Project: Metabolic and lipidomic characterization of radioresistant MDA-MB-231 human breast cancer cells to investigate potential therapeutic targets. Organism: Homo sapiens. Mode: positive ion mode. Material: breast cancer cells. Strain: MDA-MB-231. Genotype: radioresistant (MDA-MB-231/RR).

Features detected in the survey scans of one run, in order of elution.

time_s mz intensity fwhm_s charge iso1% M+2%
48 812.3 2.1e4 1 - - -
48 1008.4 1.7e4 3 - - -
48 1036.6 3.4e4 7 - - -
48 833.4 3.2e4 8 - - -
48 798.7 2.8e4 13 - - -
48 720.7 2.3e4 2 - - -
48 792.9 2.2e4 5 - - -
48 591.4 2.1e4 3 - - -
48 809.7 2.1e4 3 - - -
48 643.0 1.9e4 2 - - -
48 842.3 1.9e4 3 - - -
48 538.3 1.8e4 1 - - -
48 647.4 1.7e4 2 - - -
48 815.0 3.4e4 11 - - -
48 591.8 2.6e4 4 - - -
48 537.1 2.5e4 6 - - -
48 987.4 2.3e4 3 - - -
48 597.5 2.2e4 1 - - -
48 629.0 2.1e4 1 - - -
48 752.4 2.0e4 4 - - -
48 1070.9 2.0e4 1 - - -
48 1026.3 1.9e4 3 - - -
48 1027.8 1.9e4 2 - - -
48 1019.7 1.8e4 1 - - -
48 834.4 3.0e4 11 - - -
48 703.4 2.9e4 13 - - -
48 775.5 2.8e4 10 - - -
48 607.1 2.5e4 5 - - -
48 600.7 2.1e4 5 - - -
48 719.3 1.8e4 4 - - -
48 959.9 1.7e4 1 - - -
48 958.9 1.7e4 2 - - -
48 804.8 3.5e4 0 - - -
48 782.8 2.5e4 2 - - -
48 827.2 2.4e4 6 - - -
48 508.8 2.3e4 1 - - -
48 1039.5 2.1e4 3 - - -
48 781.6 2.1e4 1 - - -
48 522.9 2.0e4 1 - - -
48 945.0 1.8e4 2 - - -
48 641.9 1.7e4 2 - - -
48 676.7 1.6e4 2 - - -
48 1039.1 3.0e4 1 - - -
48 704.4 2.9e4 9 - - -
48 596.0 2.6e4 2 - - -
48 504.5 2.2e4 5 - - -
48 623.3 1.9e4 3 - - -
48 679.7 1.8e4 1 - - -
48 1060.6 1.7e4 1 - - -
48 829.9 1.7e4 2 - - -
49 790.6 2.8e4 4 - - -
49 1057.7 2.4e4 1 - - -
49 810.1 2.4e4 2 - - -
49 757.8 2.4e4 4 - - -
49 1070.1 2.3e4 2 - - -
49 1043.0 1.9e4 2 - - -
49 1015.0 1.9e4 2 - - -
49 1168.6 1.7e4 1 - - -
49 535.1 1.7e4 3 - - -
49 613.9 1.6e4 4 - - -
49 816.2 3.4e4 12 - - -
49 791.0 3.3e4 3 - - -
49 832.0 2.9e4 11 - - -
49 828.3 2.4e4 5 - - -
49 835.6 2.3e4 3 - - -
49 671.3 2.0e4 10 - - -
49 921.1 2.0e4 1 - - -
49 632.7 1.9e4 2 - - -
49 504.6 2.8e4 3 - - -
49 616.9 2.7e4 5 1 53 -
49 983.3 2.5e4 2 - - -
49 615.1 2.1e4 3 - - -
49 639.8 2.0e4 4 - - -
49 1034.2 2.0e4 3 - - -
49 636.9 1.9e4 1 - - -
49 807.4 1.9e4 3 - - -
49 1019.3 1.7e4 2 - - -
49 625.0 3.4e4 9 - - -
49 895.7 3.3e4 8 1 87 -
49 815.0 3.3e4 11 - - -
49 640.2 3.0e4 2 - - -
49 748.2 2.8e4 6 - - -
49 782.1 2.7e4 2 - - -
49 704.5 2.2e4 12 - - -
49 1034.4 2.1e4 1 - - -
49 686.8 2.1e4 3 - - -
49 750.3 2.0e4 5 - - -
49 844.0 1.7e4 4 - - -
49 701.7 1.7e4 2 - - -
49 843.1 1.7e4 2 - - -
49 1055.9 1.7e4 1 - - -
49 774.7 3.3e4 10 - - -
49 607.8 3.2e4 6 - - -
49 734.7 3.1e4 3 - - -
49 641.0 2.6e4 8 - - -
49 1014.7 2.3e4 1 1 81 -
49 842.7 2.0e4 1 - - -
49 649.5 1.8e4 1 - - -
49 792.0 1.8e4 1 - - -
49 617.3 1.7e4 1 - - -
